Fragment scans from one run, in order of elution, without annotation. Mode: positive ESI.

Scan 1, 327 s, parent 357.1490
{"Mz": [95.0855, 98.9784, 117.0636, 129.0966, 145.1015, 159.1155, 173.1321, 178.0807, 225.1776, 229.1923, 232.1736, 235.1662, 237.1847, 250.9706, 254.2083, 255.1759, 259.1268, 268.1145, 294.8283, 297.1440, 314.1814, 315.9198, 319.2012, 337.2559, 338.2258, 355.2162, 355.2643, 357.1465], "height": [5, 6, 7, 5, 8, 7, 5, 8, 8, 6, 8, 8, 6, 5, 10, 6, 7, 5, 6, 5, 8, 10, 8, 15, 6, 8, 10, 100]}

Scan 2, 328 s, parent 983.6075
{"Mz": [103.0390, 180.0902, 185.1306, 270.0839, 310.1520, 325.1640, 345.1762, 357.1429, 358.1436, 371.2623, 380.2703, 435.3048, 506.3234, 507.3382, 566.3455, 567.3544, 631.4178, 632.4492, 669.3417, 669.4929, 670.3578, 674.3842, 691.3696, 691.4335, 692.4325, 693.4426, 694.4397, 798.0715], "height": [8, 10, 11, 9, 10, 10, 9, 76, 14, 8, 9, 10, 42, 11, 99, 30, 12, 18, 25, 12, 8, 10, 14, 100, 55, 18, 13, 9]}

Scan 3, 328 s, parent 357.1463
{"Mz": [79.0540, 91.0529, 95.0865, 109.0141, 129.0544, 131.0486, 131.0849, 133.0659, 137.0564, 153.1273, 157.0677, 159.0533, 173.1309, 187.1343, 211.1399, 215.1861, 247.1713, 299.0192, 314.2928, 321.2401, 331.1981, 332.3043, 333.1461, 333.1940, 338.2880, 341.2494, 355.2645, 357.1469], "height": [7, 6, 10, 6, 8, 7, 12, 6, 7, 6, 7, 6, 8, 6, 6, 8, 6, 8, 5, 5, 5, 5, 6, 6, 5, 11, 14, 100]}

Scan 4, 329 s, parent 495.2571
{"Mz": [79.0542, 107.0886, 109.0996, 119.0853, 133.1029, 175.1241, 175.1471, 203.1422, 219.1381, 226.1975, 239.1662, 257.2128, 296.1955, 326.0504, 333.2765, 347.2287, 377.1930, 405.1700, 435.2463, 436.2395, 437.2185, 443.3269, 461.3318, 471.1655, 479.3274, 493.2356, 493.2717, 495.2589], "height": [9, 18, 15, 10, 18, 9, 15, 12, 12, 11, 12, 10, 9, 9, 9, 10, 9, 12, 13, 13, 16, 15, 9, 10, 18, 14, 10, 100]}

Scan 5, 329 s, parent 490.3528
{"Mz": [81.0702, 116.0711, 145.0489, 147.1169, 152.1062, 174.0344, 175.1507, 176.1509, 215.1814, 233.1723, 293.2091, 353.2352, 373.2003, 403.1168, 412.2002, 413.2478, 419.1709, 426.1259, 442.1994, 444.1519, 446.1843, 462.4692, 472.3572, 487.2865, 487.3304, 488.2884, 488.3279, 490.3528], "height": [15, 10, 12, 10, 9, 9, 14, 9, 14, 9, 14, 9, 13, 9, 10, 10, 13, 10, 9, 16, 12, 11, 10, 15, 21, 12, 17, 100]}

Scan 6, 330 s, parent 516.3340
{"Mz": [77.0419, 104.1049, 124.9989, 132.0856, 133.0826, 152.1202, 161.0989, 184.0730, 209.1338, 213.1764, 213.9702, 215.1787, 227.1777, 360.2028, 405.1564, 410.2590, 452.3080, 470.3258, 471.3330, 472.3360, 478.2588, 481.3577, 485.1958, 494.6007, 500.3252, 513.2872, 513.3337, 516.3290], "height": [11, 51, 15, 16, 18, 9, 12, 100, 10, 10, 15, 12, 9, 10, 11, 9, 19, 33, 11, 11, 10, 13, 9, 10, 11, 11, 16, 89]}

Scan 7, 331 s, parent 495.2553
{"Mz": [93.0689, 117.0438, 120.0869, 133.1029, 149.0932, 159.1165, 171.1407, 175.1464, 184.0725, 187.1690, 235.1662, 315.1867, 326.2834, 331.2584, 375.2090, 405.1550, 415.2280, 419.1547, 435.2300, 436.2373, 437.2065, 443.3236, 444.2415, 461.3211, 479.3351, 492.3659, 493.2607, 495.2598], "height": [15, 10, 15, 25, 14, 17, 32, 58, 15, 10, 11, 13, 13, 12, 11, 13, 13, 11, 20, 12, 27, 21, 11, 21, 15, 11, 20, 100]}

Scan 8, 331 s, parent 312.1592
{"Mz": [81.0680, 86.0824, 97.1023, 112.0746, 115.0513, 121.1056, 131.0466, 137.1327, 138.0906, 141.0703, 153.1081, 164.1030, 169.0652, 170.0609, 184.1770, 197.0580, 199.0422, 199.0746, 201.0940, 227.0698, 228.0687, 230.0896, 250.1774, 252.2307, 277.1681, 293.2097, 310.1437, 312.1605], "height": [3, 4, 3, 13, 9, 3, 7, 3, 4, 14, 4, 5, 33, 3, 4, 12, 4, 14, 3, 69, 9, 3, 3, 3, 3, 3, 3, 100]}

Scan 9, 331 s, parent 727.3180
{"Mz": [93.0681, 131.0880, 133.0855, 133.0993, 135.1155, 177.1123, 183.1172, 184.1221, 191.1190, 269.2116, 285.1934, 291.1635, 292.2102, 295.2062, 317.0726, 357.2005, 413.2701, 415.2825, 416.2819, 439.2186, 487.2447, 667.2785, 668.2965, 724.3160, 725.1082, 725.3451, 725.4541, 727.3185], "height": [11, 14, 11, 11, 9, 13, 10, 16, 9, 12, 21, 9, 10, 10, 10, 14, 67, 34, 16, 10, 11, 19, 25, 14, 12, 40, 11, 100]}

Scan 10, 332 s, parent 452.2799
{"Mz": [103.0382, 120.0916, 132.0804, 134.0096, 135.1151, 147.1140, 157.0995, 167.0803, 171.1365, 191.1478, 216.0620, 223.1605, 227.2104, 229.0506, 269.2201, 277.0076, 311.2585, 312.2667, 341.2893, 369.1326, 392.2209, 405.1582, 426.1326, 428.1742, 434.2735, 437.1445, 446.1431, 452.2774], "height": [7, 7, 7, 7, 9, 8, 7, 7, 42, 7, 8, 7, 8, 11, 7, 9, 100, 9, 9, 11, 12, 9, 10, 9, 9, 7, 10, 35]}

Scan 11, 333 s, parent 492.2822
{"Mz": [85.0640, 105.0696, 119.0871, 133.1028, 137.0981, 175.1115, 175.1474, 176.1519, 193.1570, 215.1717, 216.1869, 235.1730, 355.2130, 356.2241, 375.2108, 413.2617, 415.2372, 416.2338, 420.1824, 444.1432, 477.3347, 490.3777, 492.2761], "height": [4, 4, 16, 10, 4, 6, 100, 24, 4, 3, 3, 4, 8, 3, 4, 5, 38, 8, 4, 3, 3, 5, 7]}

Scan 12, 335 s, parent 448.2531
{"Mz": [88.9857, 91.0559, 95.0832, 121.1016, 128.0614, 132.0129, 133.1025, 166.0863, 178.0668, 193.2051, 257.1130, 258.9966, 277.0021, 311.2539, 313.2143, 329.2077, 333.2833, 383.1591, 387.1480, 401.1777, 402.2578, 419.1726, 421.1358, 431.3179, 434.2878, 437.1907, 444.1501, 448.2487], "height": [9, 9, 11, 13, 13, 27, 18, 10, 9, 8, 10, 16, 10, 22, 11, 9, 10, 12, 9, 15, 17, 39, 15, 9, 8, 15, 25, 100]}

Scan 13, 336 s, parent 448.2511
{"Mz": [98.1166, 121.0645, 131.0164, 131.0833, 132.0097, 144.0916, 151.0618, 156.0857, 157.1028, 172.0391, 205.1215, 214.0788, 221.1590, 246.9710, 277.0046, 305.2086, 311.2611, 365.1428, 387.1601, 388.2324, 402.2396, 405.1797, 419.1706, 421.1397, 437.1887, 442.1826, 443.1544, 448.2524], "height": [4, 4, 4, 6, 16, 5, 3, 3, 6, 4, 3, 4, 4, 3, 4, 4, 4, 4, 3, 7, 4, 4, 15, 4, 8, 4, 5, 100]}

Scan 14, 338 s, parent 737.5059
{"Mz": [133.0824, 179.1447, 188.0142, 284.1747, 303.1729, 318.1688, 397.2729, 401.1608, 409.3002, 411.2508, 503.5799, 513.7827, 540.2832, 572.6928, 587.3324, 592.3267, 608.3814, 657.3174, 714.3696, 718.3343, 721.4399, 724.5233, 730.8906, 731.3983, 734.4202, 734.4713, 735.3807, 737.5012], "height": [3, 2, 2, 2, 4, 2, 3, 2, 3, 3, 2, 3, 2, 2, 2, 2, 2, 2, 2, 2, 2, 2, 2, 2, 3, 4, 5, 100]}

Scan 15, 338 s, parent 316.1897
{"Mz": [81.0676, 85.0622, 86.0948, 87.0425, 98.0972, 109.0992, 112.0749, 113.0792, 116.0291, 135.0436, 136.0522, 137.0991, 143.1046, 149.0615, 168.1390, 169.1185, 189.0867, 195.1506, 201.0915, 203.1051, 209.0988, 213.0925, 225.0383, 231.1002, 256.2589, 296.1796, 300.2946, 316.1938], "height": [10, 5, 28, 6, 5, 7, 16, 8, 7, 68, 8, 8, 6, 7, 16, 7, 7, 7, 10, 5, 8, 15, 5, 6, 6, 5, 5, 100]}

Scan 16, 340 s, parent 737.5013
{"Mz": [88.0385, 133.0993, 167.0884, 175.0880, 178.0529, 223.1257, 239.1736, 254.2010, 298.1879, 299.2607, 311.0807, 355.2306, 371.1899, 393.2245, 411.2617, 440.2253, 552.4543, 559.2514, 621.3453, 679.2985, 681.3364, 697.3840, 717.5134, 734.3157, 735.3240, 735.3932, 735.4898, 737.5057], "height": [2, 2, 2, 2, 2, 2, 2, 2, 2, 2, 2, 2, 2, 2, 3, 2, 2, 3, 3, 3, 3, 2, 2, 2, 2, 3, 4, 100]}

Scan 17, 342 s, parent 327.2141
{"Mz": [77.0064, 95.0121, 95.8966, 130.0854, 133.0859, 137.1300, 139.0205, 139.0524, 139.0778, 153.0533, 155.1078, 164.1319, 171.0094, 177.0230, 185.0034, 189.1659, 191.1476, 196.0838, 209.1092, 212.2621, 231.0717, 245.0846, 251.1985, 271.1632, 293.1926, 296.1559, 325.1542, 327.2135], "height": [2, 1, 3, 2, 4, 2, 2, 2, 2, 2, 2, 2, 2, 2, 1, 2, 3, 3, 2, 2, 2, 2, 1, 2, 1, 2, 2, 100]}

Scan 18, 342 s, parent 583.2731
{"Mz": [111.0787, 126.0901, 131.0815, 135.1174, 145.0999, 150.9827, 159.1137, 160.1232, 177.1113, 199.1693, 200.1740, 201.1639, 202.1714, 227.1987, 343.1864, 344.1862, 401.2296, 403.2046, 414.2346, 415.2587, 463.2240, 464.2317, 523.2540, 524.2669, 569.3933, 581.2951, 581.4094, 583.2750], "height": [3, 3, 3, 2, 3, 2, 4, 4, 5, 72, 6, 31, 5, 3, 6, 3, 3, 5, 2, 3, 8, 9, 21, 8, 6, 7, 2, 100]}

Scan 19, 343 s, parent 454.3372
{"Mz": [199.1698, 200.1723, 437.3097, 454.3361], "height": [100, 16, 14, 9]}

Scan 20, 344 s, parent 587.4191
{"Mz": [133.0855, 177.1107, 199.1692, 200.1720, 569.3898, 570.3954, 587.4186], "height": [4, 3, 100, 10, 14, 4, 13]}

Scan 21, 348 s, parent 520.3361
{"Mz": [104.1061, 124.9984, 133.0844, 159.1172, 161.1317, 175.0887, 184.0721, 185.0745, 203.1797, 247.1698, 254.1846, 263.2058, 292.7173, 300.0430, 325.2872, 403.2535, 424.3427, 444.3545, 450.7422, 454.2063, 455.7829, 461.2570, 463.2788, 483.2988, 488.3002, 517.3110, 518.3216, 520.3401], "height": [37, 14, 5, 5, 9, 5, 95, 7, 5, 8, 5, 5, 7, 6, 6, 5, 5, 5, 6, 5, 5, 7, 6, 8, 5, 13, 5, 100]}

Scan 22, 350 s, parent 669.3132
{"Mz": [103.0618, 121.0984, 133.0902, 157.0973, 171.1182, 201.1324, 227.1805, 228.1802, 265.8109, 287.1462, 311.1957, 367.2201, 429.2307, 440.2372, 489.2384, 547.2877, 549.2698, 608.3154, 609.2850, 610.2457, 610.2885, 610.3245, 610.6328, 622.3861, 647.3936, 666.4409, 667.3300, 669.3103], "height": [3, 5, 3, 5, 7, 5, 15, 9, 3, 4, 4, 4, 4, 3, 5, 5, 12, 3, 37, 5, 7, 3, 3, 4, 4, 3, 14, 100]}

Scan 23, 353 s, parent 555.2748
{"Mz": [89.0575, 117.0687, 131.0929, 147.1133, 149.1331, 201.0433, 203.1862, 207.1052, 214.0699, 243.1585, 249.1899, 261.1611, 280.1971, 326.8218, 328.1731, 337.1623, 347.1299, 391.3798, 424.2866, 435.2444, 495.2535, 500.5132, 512.3031, 551.3249, 553.2927, 553.3334, 553.3974, 555.2765], "height": [7, 6, 11, 9, 16, 9, 10, 7, 7, 9, 9, 7, 7, 8, 8, 7, 8, 8, 7, 8, 12, 8, 8, 14, 17, 11, 17, 100]}

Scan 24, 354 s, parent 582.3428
{"Mz": [162.0556, 163.0565, 165.0902, 175.1500, 190.0485, 199.1684, 208.0594, 209.0633, 210.0706, 357.2758, 358.2815, 458.3243, 459.3419, 461.2557, 558.0248, 564.3373], "height": [41, 10, 3, 4, 14, 3, 100, 12, 4, 10, 4, 9, 4, 4, 3, 3]}

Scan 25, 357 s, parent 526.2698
{"Mz": [89.0579, 95.0838, 107.0839, 109.1024, 119.0835, 121.0982, 133.0832, 133.0996, 137.0952, 137.1340, 147.1198, 148.1201, 177.1116, 203.0456, 203.1807, 204.1805, 285.1764, 345.2026, 403.2537, 405.2259, 406.2236, 463.2454, 465.2446, 466.2525, 511.3875, 523.2852, 524.2822, 526.2720], "height": [8, 5, 8, 6, 5, 7, 10, 8, 9, 6, 7, 8, 9, 6, 27, 6, 8, 13, 5, 39, 8, 6, 60, 9, 22, 18, 15, 100]}

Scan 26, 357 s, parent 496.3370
{"Mz": [86.0585, 89.0594, 104.1060, 124.9991, 133.0845, 145.0906, 155.0102, 166.0810, 177.1095, 184.0724, 185.0806, 223.1698, 229.0507, 268.1433, 313.2737, 339.1584, 339.2963, 360.1880, 404.3185, 406.7528, 415.2737, 437.2097, 443.4923, 477.3293, 478.3329, 479.3329, 493.1675, 496.3385], "height": [5, 4, 24, 12, 5, 3, 2, 2, 5, 69, 3, 3, 3, 3, 5, 3, 3, 2, 3, 3, 3, 3, 3, 2, 8, 3, 3, 100]}

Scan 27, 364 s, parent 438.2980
{"Mz": [98.0935, 114.0112, 114.0905, 117.0526, 155.0102, 177.1628, 198.0509, 205.1893, 232.7879, 266.2834, 267.2907, 279.1003, 284.2922, 285.2987, 286.3013, 317.2116, 319.1876, 364.2687, 376.2813, 379.1985, 379.2256, 380.2522, 395.2674, 403.3434, 420.2826, 428.2692, 436.4124, 438.2995], "height": [3, 4, 3, 3, 7, 10, 5, 3, 3, 53, 14, 3, 16, 4, 3, 3, 7, 4, 3, 7, 7, 3, 5, 3, 6, 3, 3, 100]}

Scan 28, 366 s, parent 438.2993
{"Mz": [93.0698, 143.0689, 155.0061, 171.1436, 173.1332, 174.1104, 178.1709, 189.1295, 189.1598, 201.1640, 251.1771, 266.2865, 267.2889, 284.2939, 317.2232, 320.3042, 345.2676, 366.2494, 376.2212, 379.2490, 383.3449, 395.2573, 399.1986, 420.2959, 420.7615, 435.8122, 436.2432, 436.4261], "height": [15, 13, 13, 19, 14, 14, 35, 19, 15, 24, 14, 100, 24, 22, 15, 25, 29, 14, 16, 32, 15, 19, 15, 19, 28, 18, 18, 14]}

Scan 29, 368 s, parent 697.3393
{"Mz": [131.0845, 133.0877, 143.0841, 145.1050, 161.1308, 173.1342, 198.9212, 199.1463, 201.1696, 221.1440, 231.1569, 255.2087, 298.1604, 367.8747, 397.2251, 455.2760, 515.2999, 517.2784, 576.3275, 577.2952, 578.3182, 635.3481, 636.3508, 637.3224, 638.3249, 694.4686, 695.3652, 697.3436], "height": [5, 4, 9, 4, 4, 6, 4, 4, 5, 4, 3, 5, 4, 4, 6, 7, 6, 5, 4, 14, 7, 13, 4, 20, 15, 4, 37, 100]}

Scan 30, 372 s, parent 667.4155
{"Mz": [80.0547, 85.0988, 89.0592, 124.0792, 133.0862, 166.0885, 175.1040, 177.1122, 188.1054, 221.1403, 227.2012, 232.1250, 247.2048, 248.2073, 265.1662, 291.2296, 311.2043, 315.1788, 333.7195, 407.2084, 419.2205, 451.2337, 463.2572, 639.3538, 660.0829, 665.4286, 665.7622, 667.4160], "height": [10, 21, 100, 20, 59, 13, 13, 40, 16, 23, 14, 24, 14, 12, 11, 20, 10, 13, 12, 24, 11, 10, 12, 18, 14, 28, 26, 83]}

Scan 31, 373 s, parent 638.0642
{"Mz": [85.1006, 89.0588, 102.0680, 117.0888, 121.0626, 133.0860, 134.0883, 166.0915, 175.0962, 177.1118, 221.1353, 247.2024, 254.1433, 287.1426, 291.2361, 309.1954, 333.2084, 355.2313, 451.2272, 579.3140, 630.3992, 632.0565, 634.4019, 634.9141, 635.3986, 636.0762, 636.4062, 638.0590], "height": [31, 58, 33, 26, 35, 80, 19, 50, 20, 34, 33, 18, 24, 16, 37, 17, 20, 20, 37, 16, 28, 33, 20, 21, 19, 73, 43, 100]}

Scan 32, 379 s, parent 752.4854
{"Mz": [133.0859, 227.2022, 228.2055, 551.3035, 749.4519, 749.9511, 750.4574, 752.4856], "height": [1, 2, 1, 3, 9, 7, 3, 100]}

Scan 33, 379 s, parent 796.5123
{"Mz": [227.1988, 595.3309, 792.5588, 793.4747, 793.9766, 794.4810, 796.5121], "height": [2, 3, 2, 5, 5, 2, 100]}

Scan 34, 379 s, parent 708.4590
{"Mz": [227.2005, 507.2764, 705.4265, 705.9252, 706.4243, 708.4591], "height": [1, 3, 6, 6, 2, 100]}

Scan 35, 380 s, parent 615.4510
{"Mz": [89.0591, 133.0857, 177.1120, 227.2008, 228.2041, 597.4210, 598.4246, 615.4507], "height": [5, 5, 3, 100, 16, 14, 4, 14]}

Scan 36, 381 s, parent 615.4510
{"Mz": [89.0594, 133.0856, 177.1116, 227.2007, 228.2045, 597.4213, 598.4247, 615.4510], "height": [5, 6, 3, 100, 15, 20, 7, 21]}

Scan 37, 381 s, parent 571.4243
{"Mz": [89.0589, 133.0855, 227.2006, 228.2042, 553.3950, 554.3980, 571.4250], "height": [4, 4, 100, 15, 17, 5, 11]}

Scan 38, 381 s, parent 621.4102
{"Mz": [619.4033, 621.4094], "height": [100, 7]}

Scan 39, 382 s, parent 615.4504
{"Mz": [89.0588, 133.0867, 177.1133, 227.2007, 228.2043, 597.4194, 598.4216, 615.4512], "height": [5, 5, 3, 100, 16, 13, 4, 13]}

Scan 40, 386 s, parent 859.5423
{"Mz": [86.1040, 121.1006, 133.0876, 159.0718, 177.1128, 189.1217, 197.1332, 243.1186, 247.2031, 258.1400, 291.2339, 441.2481, 463.2524, 479.2429, 507.2760, 513.3548, 531.3198, 676.8860, 677.3547, 773.4276, 774.4439, 787.4293, 855.5917, 856.4928, 856.5930, 857.0051, 857.5657, 859.5381], "height": [1, 1, 2, 1, 2, 1, 2, 2, 1, 2, 2, 2, 1, 2, 2, 1, 1, 1, 1, 2, 2, 1, 6, 2, 3, 1, 2, 100]}

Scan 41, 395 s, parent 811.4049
{"Mz": [103.0395, 107.0845, 119.0858, 155.0862, 173.1305, 184.1182, 451.2869, 511.3026, 512.2639, 569.3428, 571.3234, 631.3414, 632.3444, 649.3842, 691.3680, 692.3483, 749.4167, 751.3852, 752.4019, 753.3895, 807.4095, 807.9956, 808.4188, 808.5111, 808.5471, 809.4317, 809.5233, 811.4124], "height": [2, 2, 2, 3, 3, 2, 3, 6, 2, 2, 3, 3, 3, 2, 10, 2, 3, 21, 4, 4, 3, 4, 2, 4, 4, 26, 7, 100]}

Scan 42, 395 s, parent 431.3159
{"Mz": [95.0859, 147.1178, 157.1032, 159.1149, 161.1315, 162.1350, 201.1647, 231.1709, 253.1954, 254.1954, 271.2069, 272.2054, 289.2219, 301.2577, 355.2603, 356.2709, 413.3028, 414.3087, 415.3165, 429.3197, 431.3172], "height": [4, 5, 4, 8, 7, 3, 3, 2, 10, 3, 69, 14, 3, 2, 8, 3, 44, 11, 4, 9, 100]}

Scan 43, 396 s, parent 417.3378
{"Mz": [97.0678, 120.0099, 122.1128, 126.1002, 132.0948, 137.0609, 138.0692, 139.0637, 152.0758, 160.0503, 161.0609, 169.0923, 173.1004, 175.0739, 177.0884, 178.0507, 179.0942, 203.1042, 207.0972, 215.1451, 241.1941, 271.1978, 273.2209, 280.2925, 324.1802, 398.3270, 399.2856, 417.3377], "height": [7, 7, 5, 5, 7, 66, 4, 7, 5, 6, 5, 5, 6, 8, 14, 12, 5, 4, 16, 4, 5, 5, 4, 4, 5, 7, 7, 100]}

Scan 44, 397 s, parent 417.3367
{"Mz": [80.9464, 88.0392, 90.0056, 95.0878, 110.0712, 137.0584, 140.0679, 151.0766, 159.1172, 161.0305, 161.1289, 165.0878, 178.0507, 178.0804, 179.0603, 189.0930, 207.0974, 217.1629, 254.1696, 259.1787, 293.1335, 298.2699, 371.2400, 380.3115, 398.2947, 414.3727, 415.2109, 415.3021], "height": [43, 41, 41, 49, 40, 100, 41, 41, 78, 49, 40, 48, 52, 41, 41, 52, 73, 41, 40, 41, 60, 48, 43, 41, 43, 81, 49, 49]}

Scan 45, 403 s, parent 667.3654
{"Mz": [87.0428, 89.0585, 133.0833, 149.1339, 166.0908, 177.1095, 227.2028, 229.2040, 253.2121, 261.2185, 281.1733, 303.7253, 321.2416, 325.2724, 367.2677, 427.2897, 487.3132, 489.3161, 545.3510, 547.3192, 605.3680, 607.3463, 608.3435, 664.3707, 664.4179, 664.4612, 665.3849, 667.3681], "height": [6, 7, 10, 4, 4, 5, 23, 4, 3, 4, 4, 4, 4, 15, 11, 3, 9, 4, 3, 6, 7, 10, 11, 5, 5, 7, 28, 100]}

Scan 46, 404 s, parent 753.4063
{"Mz": [89.0565, 134.0882, 159.0299, 176.1495, 199.1303, 260.2123, 307.2617, 325.2709, 454.3013, 513.3250, 571.3608, 572.3786, 573.3441, 574.3425, 633.3602, 635.3625, 692.4160, 693.3885, 694.3846, 744.4409, 749.4544, 750.1145, 750.4709, 750.5535, 751.3740, 751.4236, 751.4860, 753.3989], "height": [8, 6, 6, 7, 10, 6, 12, 11, 6, 20, 6, 7, 22, 8, 15, 7, 9, 66, 9, 6, 21, 9, 26, 13, 11, 37, 25, 100]}

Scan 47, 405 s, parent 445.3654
{"Mz": [83.0851, 119.0848, 120.0796, 121.0685, 137.0938, 144.1006, 161.0265, 161.1314, 165.0904, 166.0867, 167.0932, 177.0862, 179.1759, 181.1215, 209.1499, 212.0194, 215.0827, 241.1863, 293.2852, 294.2935, 303.1899, 321.2318, 325.2680, 369.2856, 427.3544, 442.3641, 443.3330, 445.3701], "height": [6, 5, 9, 6, 6, 5, 5, 6, 100, 14, 7, 7, 5, 5, 6, 4, 5, 5, 7, 5, 4, 5, 8, 8, 7, 4, 84, 8]}

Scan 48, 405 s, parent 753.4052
{"Mz": [81.0810, 89.0571, 99.0803, 175.1481, 195.0848, 255.1649, 307.2773, 325.2728, 453.2935, 457.2953, 459.3171, 513.3160, 514.3268, 573.3373, 574.3706, 631.3743, 633.3634, 634.3574, 662.4296, 692.4048, 693.3781, 694.3795, 749.4067, 749.4711, 750.4693, 751.4130, 751.4951, 753.4109], "height": [6, 13, 8, 6, 6, 9, 8, 8, 14, 6, 6, 6, 10, 13, 6, 8, 22, 7, 6, 6, 26, 14, 9, 43, 22, 34, 23, 100]}

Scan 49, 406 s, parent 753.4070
{"Mz": [89.0592, 99.0759, 135.1194, 147.0396, 147.1070, 148.1237, 157.1236, 242.2882, 291.2289, 325.2783, 451.3167, 453.2983, 513.3211, 514.3267, 573.3375, 631.3802, 633.3620, 634.3524, 691.4014, 693.3755, 694.3760, 729.7656, 749.4648, 750.4009, 750.4773, 751.4189, 751.5020, 753.4040], "height": [5, 4, 5, 4, 4, 4, 9, 4, 4, 4, 4, 4, 12, 7, 10, 5, 8, 10, 11, 15, 4, 4, 37, 7, 25, 37, 18, 100]}

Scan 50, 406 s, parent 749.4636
{"Mz": [87.0448, 89.0585, 90.0627, 133.0847, 135.1142, 159.1124, 175.1445, 177.1093, 189.1617, 199.1456, 298.1678, 389.2520, 430.7730, 485.3357, 513.2637, 513.3248, 573.3337, 631.3938, 632.3787, 633.3790, 689.3886, 691.4093, 693.3190, 693.3817, 694.3882, 720.1051, 746.4958, 749.4662], "height": [9, 11, 6, 8, 8, 6, 7, 7, 6, 8, 7, 5, 5, 6, 7, 8, 15, 6, 6, 9, 8, 7, 5, 14, 6, 5, 6, 100]}

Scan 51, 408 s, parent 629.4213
{"Mz": [95.0817, 139.1389, 179.0537, 222.1524, 227.2006, 237.1496, 255.2362, 263.2396, 324.2509, 342.2542, 348.2809, 363.1797, 483.3177, 484.2518, 544.0052, 557.9954, 572.3597, 589.0696, 599.3735, 618.8809, 622.8974, 625.8838, 626.4741, 626.9298, 627.3167, 627.3552, 627.4112, 629.4240], "height": [2, 2, 3, 2, 3, 3, 4, 2, 2, 2, 2, 2, 2, 2, 2, 2, 4, 2, 3, 2, 2, 4, 4, 3, 3, 3, 10, 100]}

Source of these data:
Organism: Homo sapiens
Instrument: maXis
Study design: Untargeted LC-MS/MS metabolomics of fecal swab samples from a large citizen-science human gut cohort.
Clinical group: unhealthy (not otherwise specified)
Extract: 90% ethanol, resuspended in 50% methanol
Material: feces
Data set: AmericanGut3K dataset
Tags: Fecal
Repository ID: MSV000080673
